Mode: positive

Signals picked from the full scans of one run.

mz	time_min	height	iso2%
128.959	12.90	1.8e1	-
117.966	12.90	1.4e1	-
140.959	12.90	1.4e1	-
125.974	12.91	1.6e1	-
100.011	12.92	2.1e1	-
509.299	12.93	2.6e1	-
128.952	12.95	1.3e1	-
111.521	12.95	3.9e1	-
102.129	12.96	7.1e0	-
113.017	12.97	2.8e1	-
385.296	12.97	2.1e1	-
140.997	12.98	3.8e1	-
285.919	12.98	7.1e0	-
142.994	12.99	1.5e1	-
110.521	12.99	7.1e0	-
149.027	13.00	8.1e0	-
125.965	13.00	7.7e0	-
184.986	13.03	4.3e1	-
113.967	13.04	3.0e1	-
186.971	13.05	3.6e1	-
157.002	13.05	1.0e1	-
100.013	13.06	2.0e1	-
124.959	13.07	8.1e0	-
183.970	13.08	1.0e1	-
337.280	13.09	4.5e1	-
130.968	13.09	1.0e1	-
284.914	13.10	1.3e1	-
570.466	13.10	1.3e1	-
140.997	13.11	3.4e1	-
149.028	13.11	8.7e0	-
282.911	13.12	9.1e0	-
243.886	13.14	3.8e1	-
101.508	13.14	1.5e1	-
102.095	13.14	1.0e1	-
335.258	13.14	9.1e0	-
101.071	13.16	1.4e1	-
109.523	13.16	7.1e0	-
128.958	13.17	1.4e1	-
145.956	13.17	2.3e1	-
509.287	13.18	1.3e1	-
